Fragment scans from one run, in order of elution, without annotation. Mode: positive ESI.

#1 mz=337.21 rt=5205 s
319.2868 = 100
278.1968 = 27
125.1524 = 24
295.2203 = 24
197.0998 = 20
274.1407 = 20
281.1764 = 19
133.1574 = 18
205.1702 = 15
210.2347 = 14

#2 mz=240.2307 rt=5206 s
100.1203 = 100
180.1818 = 95
182.0993 = 83
181.1614 = 58
222.2209 = 58
207.2121 = 25
141.1673 = 21
168.1960 = 15
203.9518 = 11
142.1688 = 11

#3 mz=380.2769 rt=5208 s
362.2508 = 100
345.1736 = 41
318.2766 = 34
363.3662 = 33
254.1801 = 30
321.3460 = 29
195.2393 = 27
244.2559 = 26
320.2716 = 26
108.0401 = 25

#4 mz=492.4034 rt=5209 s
447.3879 = 100
474.5028 = 55
475.3624 = 36
433.3208 = 33
465.4312 = 26
483.9283 = 20
436.2729 = 19
387.7744 = 15
379.9570 = 12
357.3663 = 12

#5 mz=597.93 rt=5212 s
581.4242 = 100
580.7409 = 100
513.2448 = 49
579.7549 = 38
411.2789 = 26
485.4593 = 22
538.0805 = 21
451.3824 = 20
552.9635 = 18
537.4016 = 17

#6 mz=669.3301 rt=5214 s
652.4858 = 100
295.2303 = 96
651.8508 = 51
339.9522 = 23
552.7261 = 18
277.2437 = 10
650.8072 = 9
311.3017 = 9
606.9977 = 5
611.6113 = 4

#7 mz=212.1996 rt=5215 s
152.0669 = 100
195.0984 = 81
166.1416 = 78
123.0921 = 74
126.1175 = 70
194.2504 = 53
153.0676 = 41
180.1641 = 41
155.1667 = 34
140.0566 = 33

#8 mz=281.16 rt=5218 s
150.0260 = 100
151.0274 = 82
149.0235 = 34
138.0226 = 14
248.7632 = 14
232.2746 = 12
185.1085 = 12
172.2129 = 12
107.9226 = 11
235.1298 = 11

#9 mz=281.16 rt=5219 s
207.0874 = 100
206.1052 = 51
205.1183 = 15
150.1200 = 14
151.0334 = 12
263.3190 = 11
149.1363 = 7
264.2683 = 6
245.2978 = 6
249.2065 = 2

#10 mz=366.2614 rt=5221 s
197.0588 = 100
321.2981 = 34
146.9767 = 33
328.9040 = 32
178.1040 = 29
90.8717 = 28
146.1912 = 27
294.0732 = 26
104.8877 = 25

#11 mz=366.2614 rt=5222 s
349.2719 = 100
348.2634 = 91
322.3656 = 78
309.2355 = 56
331.3841 = 29
340.0369 = 28
321.3844 = 21
279.2414 = 21
133.1645 = 20
255.2077 = 17

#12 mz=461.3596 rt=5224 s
289.0547 = 100
303.1051 = 89
141.1258 = 88
155.1331 = 70
99.1345 = 45
85.1223 = 39
307.2594 = 37
321.2602 = 32
149.0713 = 10
83.0655 = 6

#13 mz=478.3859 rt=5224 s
419.8506 = 100
360.8374 = 38
322.9135 = 30
304.9025 = 23
167.9927 = 10
102.1271 = 8
263.8994 = 6
418.8586 = 4
245.8900 = 4
461.6972 = 3

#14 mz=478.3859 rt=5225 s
460.3231 = 100
419.7921 = 71
461.2854 = 51
418.2084 = 34
393.3519 = 28
343.0595 = 28
442.7908 = 19
434.7179 = 19
462.2517 = 18
370.8731 = 18

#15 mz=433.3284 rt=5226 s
275.1102 = 100
289.1187 = 90
141.0575 = 71
127.1115 = 70
85.0902 = 38
307.2497 = 31
293.2641 = 25
149.0627 = 23
321.0474 = 9
416.3439 = 7

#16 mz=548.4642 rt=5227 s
530.5106 = 100
531.4086 = 70
489.4068 = 32
348.4111 = 25
469.3269 = 18
532.3577 = 17
512.0618 = 17
490.3461 = 14
437.3818 = 14
540.8359 = 14

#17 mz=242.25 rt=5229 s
182.0135 = 100
101.0995 = 74
183.1251 = 73
143.1483 = 73
196.1613 = 42
224.2274 = 29
197.2148 = 22
200.0557 = 21
225.2419 = 20
168.0862 = 15

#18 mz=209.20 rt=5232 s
149.0099 = 100
190.9644 = 92
167.1090 = 49
182.1739 = 9
139.1816 = 8
168.0408 = 2

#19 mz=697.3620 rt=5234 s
680.4049 = 100
679.7894 = 60
340.0690 = 33
311.3441 = 30
580.8384 = 20
638.5151 = 19
573.3175 = 13
678.9489 = 13
552.7724 = 11
637.4716 = 10

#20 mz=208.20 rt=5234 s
100.1113 = 100
182.1897 = 75

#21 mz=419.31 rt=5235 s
360.8373 = 100
149.0228 = 19
142.1803 = 2
359.8326 = 2
241.2374 = 2
233.9643 = 2
253.9807 = 2
292.0506 = 2
190.0866 = 2

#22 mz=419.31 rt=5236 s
275.0703 = 100
127.1171 = 60
261.1513 = 46
293.1058 = 35
113.0844 = 26
289.1624 = 26
149.0683 = 21
401.3435 = 14
279.1219 = 11
360.9944 = 10

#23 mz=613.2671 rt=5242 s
596.3750 = 100
239.2050 = 61
595.7397 = 46
340.0907 = 39
553.2191 = 22
358.1239 = 12
264.2816 = 9
357.0907 = 9
578.5449 = 9
441.4116 = 8

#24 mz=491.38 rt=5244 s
474.1743 = 100
483.3818 = 88
473.3903 = 68
270.2111 = 60
433.3946 = 57
435.3134 = 51
430.9401 = 49
307.3091 = 45
431.6970 = 43
406.1358 = 35

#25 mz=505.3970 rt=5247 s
487.4620 = 100
447.4005 = 96
488.2778 = 88
497.0299 = 69
489.3083 = 57
363.1470 = 49
337.3473 = 43
469.6893 = 32
253.1827 = 30
445.3138 = 30

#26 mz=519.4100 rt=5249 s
501.4616 = 100
461.2976 = 82
502.2653 = 61
459.0774 = 52
492.3456 = 47
407.3172 = 32
434.7442 = 31
239.2006 = 23
427.8427 = 23
503.3347 = 22

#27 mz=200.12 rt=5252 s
183.0363 = 100
154.1913 = 89
182.1890 = 81
140.1273 = 63
103.1347 = 50
159.1522 = 31
158.1592 = 14
110.0798 = 9
160.0802 = 8
156.9418 = 3

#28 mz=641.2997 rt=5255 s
624.1895 = 100
267.1904 = 46
340.0553 = 29
622.8827 = 17
524.6058 = 5
583.3892 = 4
632.6591 = 3
425.1750 = 3
283.2423 = 2
249.1927 = 2

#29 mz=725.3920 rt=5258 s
708.3960 = 100
351.3585 = 98
608.7513 = 70
666.4633 = 67
707.5284 = 47
333.3469 = 43
627.6017 = 36
340.0151 = 23
706.8404 = 21
362.3165 = 17

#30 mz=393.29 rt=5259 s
376.2843 = 100
149.1026 = 88
281.1777 = 76
280.1708 = 70
150.0515 = 46
114.1202 = 43
151.0782 = 42
167.0271 = 22
309.2855 = 17
167.9846 = 15

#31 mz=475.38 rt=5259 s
149.0227 = 100
415.8628 = 20
101.1111 = 15
332.9734 = 13
387.8134 = 12
372.9926 = 12
276.7993 = 10
101.1206 = 9

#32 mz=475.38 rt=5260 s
458.4367 = 100
419.2951 = 94
289.2046 = 80
317.3073 = 76
457.3691 = 67
303.1729 = 66
307.2628 = 47
459.4159 = 36
321.2425 = 27
309.3129 = 24

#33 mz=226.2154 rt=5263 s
208.1509 = 100
180.1971 = 93
167.1389 = 52
86.1230 = 52
166.1237 = 52
209.2596 = 45
193.2476 = 39
152.1114 = 36
185.1034 = 35
141.1206 = 28

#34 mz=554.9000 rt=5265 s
537.9086 = 100
470.4084 = 23
536.6730 = 16
469.1698 = 13
538.8378 = 3
494.7758 = 3
383.2378 = 3
323.2597 = 2
498.4879 = 2

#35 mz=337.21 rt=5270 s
319.2295 = 100
320.1986 = 56
127.1210 = 43
310.1083 = 25
249.2511 = 25
235.2677 = 24
179.2271 = 23
295.0631 = 18
135.0891 = 16
323.1970 = 15

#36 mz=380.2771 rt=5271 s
362.3549 = 100
363.3266 = 50
320.3422 = 43
295.1453 = 27
295.9271 = 22
321.2182 = 20
344.2191 = 17
183.2239 = 15
364.0405 = 15
365.7875 = 15

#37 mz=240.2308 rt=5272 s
180.1932 = 100
181.2189 = 76
181.9941 = 73
223.2614 = 49
72.0712 = 48
194.2203 = 47
207.1171 = 21
168.1979 = 20
205.2356 = 18
195.1460 = 17

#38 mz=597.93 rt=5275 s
581.5432 = 100
580.5995 = 79
513.2587 = 56
537.6008 = 50
469.4145 = 47
576.8851 = 37
539.1198 = 35
578.9962 = 35
536.9679 = 33
425.3710 = 32

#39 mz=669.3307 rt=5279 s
295.2748 = 100
652.2709 = 95
340.0735 = 34
277.3236 = 19
552.6755 = 18
651.1724 = 12
311.3269 = 6
436.0758 = 5
661.5839 = 5
550.8216 = 5

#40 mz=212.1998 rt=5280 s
141.1797 = 100
155.1091 = 98
195.1954 = 64
194.1711 = 41
182.1157 = 19
57.9969 = 19
150.1521 = 17
140.1683 = 16
177.2299 = 16
113.1274 = 14

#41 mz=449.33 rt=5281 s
141.0985 = 100
291.1479 = 93
290.1932 = 92
142.1778 = 79
289.3271 = 40
309.2530 = 38
99.1030 = 32
308.1418 = 27
431.4215 = 20
86.0826 = 19

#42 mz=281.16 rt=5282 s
150.0261 = 100
151.0272 = 84
149.0223 = 65
121.0251 = 12
171.0690 = 12
275.3282 = 11
236.1213 = 10
91.0331 = 10
173.0976 = 10
130.0471 = 9

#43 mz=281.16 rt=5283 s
207.0305 = 100
206.0965 = 48
205.0696 = 23
263.2261 = 22
150.9943 = 16
150.0881 = 10
149.0686 = 9
264.2975 = 7
221.1458 = 4
224.1794 = 2

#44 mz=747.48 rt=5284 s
184.0726 = 100
747.4874 = 28
185.0754 = 17
469.3273 = 12
130.8488 = 6
226.1259 = 6
427.7444 = 6
138.1447 = 5
465.2301 = 5
638.0165 = 5

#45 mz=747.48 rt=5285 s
469.3273 = 100
301.2086 = 20
606.5491 = 12
184.1302 = 7
730.7416 = 4
704.5231 = 3
739.1347 = 2
485.3829 = 2
463.2540 = 2

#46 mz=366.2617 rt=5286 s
197.0589 = 100
366.2643 = 49
322.3123 = 25
155.1563 = 23
157.9292 = 22
317.1063 = 21

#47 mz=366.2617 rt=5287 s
349.3423 = 100
309.1324 = 80
348.2967 = 39
331.0645 = 35
330.3552 = 34
319.7400 = 25
308.1593 = 17
340.0291 = 16
252.2758 = 12
279.0033 = 12

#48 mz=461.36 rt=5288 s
289.0651 = 100
303.1405 = 91
141.0872 = 87
155.0674 = 55
99.0794 = 47
85.0769 = 42
307.1928 = 42
321.2395 = 33
149.0911 = 12
443.3532 = 3

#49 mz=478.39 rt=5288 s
419.8500 = 100
360.8373 = 26
304.9024 = 25
322.9134 = 23
167.9928 = 10
102.1271 = 6
263.9025 = 2
355.2225 = 2
438.5081 = 2
364.4082 = 2

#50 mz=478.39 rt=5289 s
460.4821 = 100
461.3168 = 82
419.2267 = 25
168.1440 = 24
433.5201 = 22
309.3021 = 22
447.6551 = 20
420.2419 = 20
436.8204 = 20
343.0435 = 18

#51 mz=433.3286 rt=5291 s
275.1048 = 100
289.2223 = 93
141.1104 = 86
127.1385 = 82
85.1090 = 48
148.9916 = 26
293.1635 = 26
307.1884 = 22
99.0544 = 22
320.9836 = 11

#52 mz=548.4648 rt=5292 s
531.4116 = 100
530.4649 = 89
488.2027 = 28
532.4764 = 25
305.2551 = 17
490.4353 = 17
489.2925 = 17
540.3630 = 17
461.0443 = 16
312.2389 = 14

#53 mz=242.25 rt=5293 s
184.1760 = 100
182.0912 = 47
196.0727 = 38
224.2100 = 30
143.1685 = 29
225.1393 = 29
182.9942 = 27
156.2028 = 8
197.2266 = 5
199.9948 = 4

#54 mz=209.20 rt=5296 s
149.0607 = 100
191.0462 = 83
167.0634 = 50
139.1407 = 10

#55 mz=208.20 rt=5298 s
100.1111 = 100
182.1879 = 59

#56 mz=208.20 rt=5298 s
191.0728 = 100
149.1140 = 69
167.0568 = 40
139.1076 = 33
147.9868 = 31
120.9754 = 17
190.1578 = 16
134.9375 = 15
166.0398 = 9
153.1609 = 9

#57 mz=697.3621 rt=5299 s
323.2946 = 100
680.4335 = 67
679.6884 = 31
340.0218 = 30
305.2719 = 23
311.3531 = 18
580.8226 = 16
678.3723 = 9
599.4244 = 7
596.6110 = 6

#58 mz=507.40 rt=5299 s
191.1059 = 100
371.1584 = 92
212.0353 = 72
192.2194 = 67
363.0617 = 65
145.8620 = 64
167.9919 = 64
170.8173 = 62
328.4016 = 58
491.2527 = 55

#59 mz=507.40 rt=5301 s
489.5276 = 100
490.3809 = 52
422.9382 = 39
371.0623 = 34
395.1427 = 25
491.2662 = 23
448.4934 = 22
225.0673 = 21
243.1370 = 19
357.9837 = 17

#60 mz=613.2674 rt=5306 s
596.2204 = 100
239.2863 = 33
339.9484 = 24
357.2142 = 13
595.0728 = 13
356.3087 = 10
264.2637 = 9
358.0694 = 7
555.4442 = 7
517.3013 = 5

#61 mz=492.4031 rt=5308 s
447.1891 = 100
475.4318 = 62
483.1347 = 39
474.4594 = 33
456.8932 = 29
407.4044 = 29
484.0557 = 28
333.2366 = 25
357.1241 = 22
432.4026 = 19

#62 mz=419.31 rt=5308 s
360.8372 = 100
149.0223 = 16
393.2256 = 2
311.6814 = 2
335.8283 = 2
132.0857 = 2

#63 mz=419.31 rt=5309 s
275.1027 = 100
127.1185 = 63
149.0301 = 31
113.1461 = 23
261.2206 = 21
293.1273 = 19
289.1942 = 16
402.3189 = 14
401.3885 = 13
141.1770 = 11

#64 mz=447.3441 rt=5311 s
289.0959 = 100
141.1265 = 84
307.1183 = 36
85.1197 = 28
99.0940 = 19
149.0855 = 6
287.7232 = 2

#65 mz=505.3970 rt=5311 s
487.4844 = 100
497.1194 = 97
420.9046 = 63
488.3495 = 51
445.3507 = 23
419.9215 = 22
431.2063 = 18
221.1410 = 15
447.2906 = 14
389.0971 = 14

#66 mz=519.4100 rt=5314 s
501.5685 = 100
435.2408 = 53
459.4204 = 53
503.5605 = 29
151.0780 = 29
496.4355 = 25
477.2599 = 23
381.4020 = 22
492.3545 = 22
461.1634 = 20

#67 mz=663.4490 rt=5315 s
607.3522 = 100
551.3671 = 14
646.7792 = 5

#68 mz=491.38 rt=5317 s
473.5054 = 100
464.4118 = 62
177.1894 = 46
433.4946 = 37
447.1442 = 36
432.4114 = 36
474.3969 = 34
435.1496 = 29
224.1485 = 24
431.2612 = 24

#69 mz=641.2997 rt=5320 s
624.3262 = 100
267.3098 = 60
339.9763 = 29
623.5917 = 27
524.6442 = 7
621.8982 = 4
311.3747 = 3
509.3534 = 3
595.4169 = 3
581.5497 = 3

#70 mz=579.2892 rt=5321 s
301.1622 = 100
562.6865 = 10

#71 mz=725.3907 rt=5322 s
666.5554 = 100
707.5430 = 74
708.4424 = 64
608.8329 = 55
627.6890 = 39
340.0688 = 33
364.3640 = 33
333.3915 = 32
667.5475 = 20
365.4175 = 17

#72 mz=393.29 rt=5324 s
376.3748 = 100
149.0399 = 80
281.2455 = 75
280.1797 = 60
150.0187 = 58
151.1901 = 56
375.3412 = 23
279.3274 = 22
168.1388 = 21
309.0742 = 17

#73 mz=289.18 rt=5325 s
106.1020 = 100
229.0310 = 91
271.3059 = 74
107.1469 = 68
230.0651 = 38
247.2487 = 28
231.0317 = 22
227.9325 = 21
261.8813 = 9
272.2678 = 9

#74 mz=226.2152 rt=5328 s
208.2527 = 100
180.1811 = 62
209.2411 = 46
166.0636 = 33
152.1470 = 23
164.2017 = 23
167.2152 = 20
186.0834 = 11
58.0887 = 11
185.1171 = 10

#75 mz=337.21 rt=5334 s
319.2920 = 100
181.1767 = 64
277.2563 = 57
301.3546 = 40
238.2848 = 35
279.2393 = 28
178.9539 = 26
278.1183 = 21
249.2646 = 17
291.1261 = 14

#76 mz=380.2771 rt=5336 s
320.0424 = 100
363.2652 = 95
281.1910 = 44
321.3509 = 40
102.0757 = 29
137.1758 = 24
334.2198 = 24
254.2851 = 21
226.1840 = 20
346.4141 = 19

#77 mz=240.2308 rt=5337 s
240.2319 = 100
181.1557 = 86
222.2057 = 76
182.0296 = 76
180.1482 = 63
207.0786 = 46
169.1723 = 43
86.1163 = 29
198.2410 = 25
223.0574 = 24

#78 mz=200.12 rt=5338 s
183.1494 = 100
182.1715 = 80
140.1372 = 33
103.0887 = 21
159.0229 = 21
98.1316 = 21
126.1290 = 15
171.1747 = 12
141.1246 = 9
104.0314 = 9

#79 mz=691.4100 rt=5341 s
413.2573 = 100
301.0754 = 33
673.6751 = 4
656.2780 = 4
674.5972 = 4
606.5020 = 3
414.0533 = 2

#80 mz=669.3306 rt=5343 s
652.4650 = 100
295.2620 = 99
651.7084 = 37
339.9958 = 33
277.3484 = 10
552.7267 = 9
650.3885 = 8
583.9166 = 5
609.4250 = 4
283.2969 = 4

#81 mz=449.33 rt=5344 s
290.1208 = 100
291.1346 = 95
141.1146 = 83
289.0382 = 56
99.0842 = 38
309.2531 = 30
308.2859 = 30
431.4801 = 20
149.0180 = 11
307.1792 = 9

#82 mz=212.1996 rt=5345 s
141.0986 = 100
152.1562 = 47
58.0500 = 42
166.1919 = 25
126.1480 = 21
184.1753 = 16
171.1007 = 15
150.1931 = 15
114.1363 = 13
183.1938 = 11

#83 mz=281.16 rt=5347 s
150.0261 = 100
151.0277 = 86
149.0226 = 75
281.1624 = 20
120.8913 = 13
134.9101 = 12

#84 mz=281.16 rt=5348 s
207.1794 = 100
206.1024 = 42
263.2327 = 24
205.1006 = 18
151.0993 = 14
150.1244 = 11
149.1555 = 6
264.3043 = 5
245.2899 = 4
223.2583 = 3

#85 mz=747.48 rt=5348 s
184.0727 = 100
747.4849 = 35
469.3224 = 11
185.0776 = 9
559.7368 = 8
144.9093 = 7
394.1743 = 6
603.5696 = 6
180.0014 = 6
510.7714 = 6

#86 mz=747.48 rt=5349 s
469.3522 = 100
301.2309 = 17
606.6692 = 10
184.1430 = 3
730.7956 = 3
729.8111 = 3
687.3954 = 2
704.7024 = 2

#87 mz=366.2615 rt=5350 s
197.0598 = 100
358.0144 = 38
238.2749 = 35
134.9011 = 32
183.9125 = 32
126.8955 = 31

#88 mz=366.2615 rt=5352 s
349.1848 = 100
322.3562 = 64
309.1492 = 58
348.1102 = 35
306.0854 = 34
307.0636 = 30
340.1141 = 25
254.2333 = 20
330.2064 = 15
226.0963 = 14

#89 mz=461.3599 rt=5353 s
289.1127 = 100
303.1300 = 87
141.1353 = 84
155.1058 = 53
99.0988 = 48
307.2263 = 41
85.0942 = 36
321.2213 = 35
149.0967 = 12
403.3485 = 6

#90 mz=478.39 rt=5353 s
419.8502 = 100
360.8371 = 25
304.9021 = 24
322.9131 = 20
167.9933 = 8
102.1269 = 6
263.9003 = 4
418.8555 = 4
293.8689 = 3
245.8868 = 2

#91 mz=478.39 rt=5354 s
460.3232 = 100
461.4167 = 52
419.1688 = 42
393.7194 = 29
325.0701 = 18
168.0209 = 15
391.3026 = 14
418.0417 = 12
448.9314 = 11
268.8891 = 10

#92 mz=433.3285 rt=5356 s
289.0712 = 100
275.1605 = 87
141.1111 = 75
127.0739 = 73
293.1823 = 28
99.1302 = 23
149.0167 = 22
307.2543 = 20
415.3290 = 8
321.0144 = 8

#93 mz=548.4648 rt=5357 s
531.4958 = 100
490.3827 = 87
488.3990 = 67
305.2786 = 52
530.6627 = 49
540.5303 = 36
489.4292 = 35
385.2949 = 22
460.3734 = 22
399.4269 = 21

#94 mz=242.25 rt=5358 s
181.9424 = 100
143.1118 = 99
101.1247 = 82
225.2228 = 65
224.1210 = 61
182.9927 = 48
196.1772 = 32
156.1286 = 20
200.1722 = 19
139.1779 = 12

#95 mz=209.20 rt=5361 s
149.0296 = 100
190.9951 = 90
167.0729 = 64
182.2249 = 12
139.1335 = 8
168.0130 = 2

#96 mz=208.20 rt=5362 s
182.1908 = 100

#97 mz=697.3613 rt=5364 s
680.2308 = 100
323.3033 = 81
340.0837 = 24
305.2717 = 13
311.2555 = 11
580.8405 = 8
678.8527 = 7
637.7629 = 6
493.3026 = 4
612.5090 = 4

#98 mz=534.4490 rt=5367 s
474.8708 = 100
415.8589 = 37
347.9215 = 21
475.8744 = 21
288.9087 = 14
416.8593 = 11
296.3306 = 11
506.8028 = 10
510.3163 = 9
334.6522 = 8

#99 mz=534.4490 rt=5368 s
518.3582 = 100
517.2905 = 79
474.0291 = 74
516.3940 = 57
450.2162 = 54
452.3106 = 43
474.8933 = 38
296.3084 = 36
391.9318 = 36
449.2415 = 35

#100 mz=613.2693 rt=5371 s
596.2623 = 100
239.2798 = 29
595.3851 = 15
340.0076 = 15
357.1987 = 7
356.0543 = 7
358.0501 = 6
597.0699 = 5
578.5914 = 4
312.2553 = 4

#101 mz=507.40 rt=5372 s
191.1052 = 100
243.0190 = 87
473.0862 = 73
169.9376 = 63
418.1836 = 61
93.9529 = 58
181.8921 = 57
226.2209 = 56

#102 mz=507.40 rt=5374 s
489.4717 = 100
490.2713 = 32
451.3361 = 30
395.2988 = 28
371.2310 = 27
448.2340 = 27
447.3265 = 23
410.4770 = 23
225.0448 = 20
396.1927 = 19

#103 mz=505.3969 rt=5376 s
487.4530 = 100
496.9840 = 87
488.3127 = 77
420.9295 = 66
445.0892 = 56
417.2014 = 50
446.2022 = 37
419.8806 = 31
461.2923 = 30
183.1864 = 24

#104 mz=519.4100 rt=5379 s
519.4090 = 100
501.4534 = 57
502.4885 = 35
459.3358 = 30
462.3075 = 21
345.1130 = 15
319.3219 = 14
457.6882 = 14
280.2623 = 13
511.0954 = 13

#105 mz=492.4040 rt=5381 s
447.3239 = 100
270.2495 = 93
475.1978 = 52
431.7252 = 38
474.4421 = 38
433.4011 = 31
381.0192 = 23
407.8262 = 22
307.1411 = 20
434.2237 = 20

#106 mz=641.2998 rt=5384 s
624.3647 = 100
267.2438 = 60
623.7402 = 26
339.9949 = 25
583.6535 = 6
622.4780 = 5
524.8109 = 5
621.2881 = 3
603.1653 = 3
556.6857 = 3

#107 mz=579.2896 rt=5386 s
301.1606 = 100
562.6803 = 9

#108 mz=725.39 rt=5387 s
666.6629 = 100
351.4255 = 74
708.5148 = 73
707.6541 = 70
608.7937 = 49
627.7339 = 28
364.3238 = 26
365.3132 = 26
706.6873 = 19
601.5652 = 14

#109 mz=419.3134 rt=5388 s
275.1007 = 100
127.1405 = 66
293.2029 = 25
149.0559 = 20
261.0973 = 20
401.3528 = 19
85.0426 = 18
361.9074 = 15
289.2010 = 14
167.0151 = 8

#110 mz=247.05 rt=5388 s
124.0864 = 100
186.9917 = 34
169.9661 = 21
187.9758 = 19
205.0019 = 11
205.9862 = 7
223.9691 = 6
149.0596 = 5

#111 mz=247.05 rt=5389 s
186.9795 = 100
124.1140 = 51
230.0836 = 13
205.0593 = 9
206.2440 = 4
191.0833 = 3

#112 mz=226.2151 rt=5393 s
208.1610 = 100
180.1530 = 89
209.1904 = 54
166.1703 = 45
58.0877 = 15
185.9340 = 14
164.1847 = 14
141.1328 = 11
101.1251 = 4
153.0331 = 3

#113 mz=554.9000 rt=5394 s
537.8434 = 100
470.1113 = 36
536.6052 = 18
496.4807 = 6
495.4116 = 5
270.3317 = 5
497.4981 = 5
520.5394 = 3
538.7202 = 2
337.2403 = 2

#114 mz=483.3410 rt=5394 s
483.3423 = 100
329.1714 = 13
343.1868 = 9
171.0056 = 4
309.7878 = 3
417.0886 = 3
157.9416 = 2
301.0427 = 2
351.2792 = 2
343.8385 = 2

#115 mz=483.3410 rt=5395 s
466.4772 = 100
465.3842 = 95
329.2274 = 45
343.3055 = 42
426.4488 = 25
399.1342 = 23
330.3215 = 23
441.3549 = 20
227.2426 = 13
398.1572 = 12

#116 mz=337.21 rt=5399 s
319.3117 = 100
275.1613 = 31
137.0079 = 29
320.1559 = 27
279.1265 = 25
127.1088 = 22
263.3074 = 17
119.1544 = 14
123.1209 = 14
294.0398 = 12

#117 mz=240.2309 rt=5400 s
194.2311 = 100
182.0365 = 93
180.1294 = 82
181.1020 = 79
222.2366 = 62
223.2435 = 54
72.1062 = 24
86.0770 = 21
136.1716 = 16
160.0080 = 15

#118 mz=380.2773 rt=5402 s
362.3741 = 100
363.2816 = 60
321.1548 = 35
319.3351 = 24
302.1711 = 23
305.9653 = 21
333.6777 = 18
345.3426 = 17
344.2718 = 15
268.1451 = 14

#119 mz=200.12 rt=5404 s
154.1458 = 100
159.0843 = 59
158.0119 = 41
182.1314 = 37
140.1478 = 33
98.1134 = 19
115.1524 = 18
159.9567 = 17
182.9812 = 15
155.1657 = 13

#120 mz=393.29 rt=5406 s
376.3063 = 100
281.2097 = 74
150.0455 = 46
149.1036 = 33
151.1242 = 33
280.2019 = 29
113.1385 = 17
71.0685 = 16
349.3948 = 15
168.1341 = 13

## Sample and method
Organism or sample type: Homo sapiens
MS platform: LTQ Orbitrap Velos
Run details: time: 0 h; extract: MPLEx chloroform phase (lipids); method: lipidomics, positive mode, HSS T3 column, LTQ Orbitrap Velos; treatment: mock infection; material: primary human microvascular endothelial cells
Study: Primary human microvascular endothelial cells lipidome response to an icMERS (GNPS)
Keywords: omics, lipidomics, MERS-CoV
